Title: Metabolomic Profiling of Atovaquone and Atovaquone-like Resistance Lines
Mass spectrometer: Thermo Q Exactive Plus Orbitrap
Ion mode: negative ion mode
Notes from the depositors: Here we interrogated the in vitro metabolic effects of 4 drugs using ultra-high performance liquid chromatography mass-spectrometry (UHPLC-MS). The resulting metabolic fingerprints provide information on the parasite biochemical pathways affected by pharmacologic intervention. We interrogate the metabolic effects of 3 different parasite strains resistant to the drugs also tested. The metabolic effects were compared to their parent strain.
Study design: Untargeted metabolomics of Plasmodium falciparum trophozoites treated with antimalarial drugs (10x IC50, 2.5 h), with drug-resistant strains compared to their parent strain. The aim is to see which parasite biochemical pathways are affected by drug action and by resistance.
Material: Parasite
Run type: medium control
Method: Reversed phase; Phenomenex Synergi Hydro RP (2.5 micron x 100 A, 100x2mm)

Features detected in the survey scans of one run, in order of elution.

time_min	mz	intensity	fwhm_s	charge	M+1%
4.70	101.061	1.0e5	158	-	-
4.70	115.040	9.8e4	144	-	-
4.70	176.093	8.7e4	74	-	-
4.70	172.098	8.6e4	78	-	-
4.74	198.931	3.7e5	65	-	-
4.74	274.918	1.1e5	63	-	-
4.75	234.976	5.5e5	69	-	-
4.75	263.994	3.6e5	69	1	6
4.79	201.957	2.5e5	135	-	-
4.79	181.010	2.2e5	69	-	-
4.79	158.118	1.5e5	73	-	-
4.79	157.012	1.1e5	11	-	-
4.85	469.044	3.1e5	9	1	12
4.85	525.005	1.0e5	9	1	21
4.86	119.035	1.3e5	142	-	-
4.95	127.001	4.1e5	67	-	-
4.95	179.014	9.4e4	56	-	-
4.95	102.020	8.0e4	9	-	-
5.01	296.086	1.8e5	8	1	13
5.04	256.846	9.6e4	68	-	-
5.05	236.971	2.2e5	68	-	-
5.05	202.987	1.3e5	61	-	-
5.05	408.065	8.4e4	14	-	-
5.11	180.066	3.0e5	10	-	-
5.12	221.024	8.5e4	43	-	-
5.13	207.967	3.5e5	73	1	4
5.14	291.989	3.7e5	72	-	-
5.15	122.033	1.2e5	75	-	-
5.17	157.123	4.5e5	158	-	-
5.17	129.092	2.1e5	135	-	-
5.17	115.076	1.7e5	157	-	-
5.17	149.061	9.5e4	82	-	-
5.18	289.080	4.7e5	4	1	13
5.18	171.139	2.2e5	85	-	-
5.18	371.084	9.9e4	4	-	-
5.18	214.181	8.8e4	108	-	-
5.18	174.934	8.2e4	135	-	-
5.19	260.975	3.7e5	4	1	6
5.19	327.036	2.7e5	2	-	-
5.19	236.887	2.2e5	4	-	-
5.19	146.061	1.9e5	5	1	11
5.19	144.045	1.9e5	5	-	-
5.19	154.928	8.7e4	4	-	-
5.20	336.887	4.6e5	2	-	-
5.20	254.959	4.3e5	3	-	-
5.20	159.939	3.6e5	133	-	-
5.20	298.931	2.5e5	2	-	-
5.20	316.853	1.9e5	2	-	-
5.20	372.081	9.2e4	4	-	-
5.20	271.961	9.0e4	4	-	-
5.20	210.910	8.6e4	2	-	-
5.20	212.910	8.2e4	3	-	-
5.21	190.965	4.1e5	2	-	-
5.21	532.840	3.7e5	2	-	-
5.21	269.923	3.2e5	3	-	-
5.21	434.864	2.9e5	2	-	-
5.21	198.918	2.9e5	2	-	-
5.21	630.817	2.3e5	2	-	-
5.21	330.870	2.0e5	2	-	-
5.21	523.057	1.6e5	4	-	-
5.21	428.847	1.5e5	3	-	-
5.21	728.795	1.4e5	2	-	-
5.21	296.820	1.2e5	3	1	27
5.21	194.906	1.1e5	2	-	-
5.21	161.935	1.1e5	6	-	-
5.21	297.022	9.3e4	5	-	-
5.21	414.830	9.3e4	2	-	-
5.22	216.961	4.8e5	3	-	-
5.22	118.927	3.7e5	76	-	-
5.22	294.871	3.2e5	4	1	14
5.22	162.041	1.8e5	3	-	-
5.22	526.823	1.5e5	2	-	-
5.22	217.853	1.4e5	4	-	-
5.22	541.787	1.3e5	23	-	-
5.22	215.965	1.2e5	3	-	-
5.22	443.811	1.2e5	17	1	38
5.22	186.052	1.2e5	5	-	-
5.22	247.858	9.2e4	4	-	-
5.22	392.848	8.8e4	3	-	-
5.22	307.879	8.6e4	5	-	-
5.23	216.853	5.5e5	4	-	-
5.24	144.030	2.2e5	5	-	-
5.24	210.150	8.1e4	122	-	-
5.25	347.955	2.2e5	9	-	-
5.25	445.932	1.9e5	7	-	-
5.25	242.007	1.1e5	4	-	-
5.27	118.927	6.2e5	33	-	-
5.27	115.920	5.4e5	48	-	-
5.27	194.901	3.3e5	8	-	-
5.27	132.923	2.7e5	41	-	-
5.27	178.884	1.1e5	16	-	-
5.27	296.845	1.0e5	13	-	-
5.27	175.025	9.9e4	6	-	-
5.27	195.952	9.4e4	5	-	-
5.28	194.890	1.8e5	5	-	-
5.28	176.979	8.0e4	6	-	-
5.29	176.957	1.0e5	13	-	-
5.29	176.966	8.7e4	3	-	-
5.29	176.906	8.3e4	2	-	-
5.30	194.994	3.3e5	5	-	-
5.31	194.906	1.8e5	3	-	-
5.31	292.869	1.6e5	5	-	-
5.32	194.915	2.7e5	2	-	-
5.32	195.000	1.3e5	7	-	-
5.32	292.832	9.1e4	21	-	-
5.32	293.012	9.1e4	17	-	-
5.33	194.890	2.2e5	3	-	-
5.33	345.834	1.0e5	12	-	-
5.34	191.020	3.9e5	8	-	-
5.34	194.869	1.2e5	8	-	-
5.35	194.896	3.4e5	13	-	-
5.35	292.872	2.3e5	7	-	-
5.35	292.976	2.0e5	5	-	-
5.36	176.601	8.0e4	16	-	-
5.37	537.736	4.4e5	33	-	-
5.37	177.940	3.3e5	10	-	-
5.37	176.911	2.9e5	6	-	-
5.38	176.959	3.2e5	7	-	-
5.38	195.335	1.2e5	13	-	-
5.38	116.920	1.0e5	7	-	-
5.40	194.979	3.5e5	10	-	-
5.40	194.915	1.6e5	4	-	-
5.40	176.965	1.2e5	11	-	-
5.40	176.904	8.8e4	6	-	-
5.41	639.764	2.0e5	22	-	-
5.42	195.002	2.4e5	13	-	-
5.42	737.740	1.0e5	16	-	-
5.43	293.927	4.9e5	37	-	-
5.43	194.912	2.5e5	9	3	29
5.43	194.907	2.2e5	6	3	34
5.43	195.022	1.3e5	7	-	-
5.43	194.868	1.3e5	5	-	-
5.43	218.043	1.2e5	27	-	-
5.43	172.985	1.1e5	6	-	-
5.44	194.559	2.5e5	7	-	-
5.44	195.332	1.2e5	15	-	-
5.45	177.940	2.7e5	14	-	-
5.46	292.973	2.5e5	8	-	-
5.46	122.966	1.7e5	33	-	-
5.46	199.996	9.1e4	31	-	-
5.46	176.914	8.0e4	10	-	-
5.47	176.910	1.5e5	3	-	-
5.47	176.913	1.1e5	2	-	-
5.47	220.942	9.1e4	6	-	-
5.47	384.871	9.0e4	34	-	-
5.47	292.877	9.0e4	12	-	-
5.48	191.020	5.2e5	45	-	-
5.48	176.894	8.1e4	17	-	-
5.48	176.956	8.0e4	6	-	-
5.49	194.965	4.9e5	2	-	-
5.49	194.970	3.1e5	12	-	-
5.49	292.860	8.3e4	23	-	-
5.50	139.980	3.6e5	35	-	-
5.50	194.980	2.7e5	9	-	-
5.50	176.961	2.0e5	3	-	-
5.50	176.907	8.4e4	10	-	-
5.50	292.872	2.1e5	7	-	-
5.50	195.003	1.5e5	4	-	-
5.51	195.201	8.9e4	9	-	-
5.52	194.917	5.3e5	4	-	-
5.52	194.897	2.3e5	17	-	-
5.53	194.891	2.0e5	2	-	-
5.53	194.690	1.1e5	14	-	-
5.54	133.014	2.3e5	46	-	-
5.54	194.984	1.8e5	6	-	-
5.54	194.870	1.5e5	3	-	-
5.55	176.912	2.1e5	11	-	-
5.56	249.979	5.7e5	6	-	-
5.56	194.975	5.6e5	2	-	-
5.56	347.955	2.0e5	6	-	-
5.57	176.911	2.1e5	2	-	-
5.57	445.932	1.3e5	6	-	-
5.58	195.023	1.0e5	11	-	-
5.59	178.972	1.2e5	3	-	-
5.59	195.202	1.1e5	5	-	-
5.60	292.976	1.7e5	9	-	-
5.60	194.692	8.7e4	2	-	-
5.61	194.986	1.4e5	10	-	-
5.62	194.995	2.5e5	3	-	-
5.63	194.893	9.4e4	11	-	-
5.65	194.979	1.7e5	10	-	-
5.67	194.927	4.5e5	4	-	-
5.67	176.919	1.2e5	9	-	-
5.67	176.906	8.2e4	10	-	-
5.68	194.559	1.5e5	8	-	-
5.70	194.913	1.3e5	9	-	-
5.71	288.181	8.7e4	6	-	-
5.72	194.907	1.1e5	5	-	-
5.72	194.986	1.1e5	9	-	-
5.76	194.897	1.7e5	20	-	-
5.77	178.972	2.8e5	38	-	-
5.77	194.979	2.3e5	4	-	-
5.77	198.893	1.8e5	92	-	-
5.77	101.061	8.9e4	23	-	-
5.77	194.927	3.0e5	2	-	-
5.77	194.901	2.3e5	13	-	-
5.79	194.981	1.8e5	10	-	-
5.82	178.940	6.1e5	3	-	-
5.82	194.900	2.3e5	2	-	-
5.83	194.985	8.3e4	4	-	-
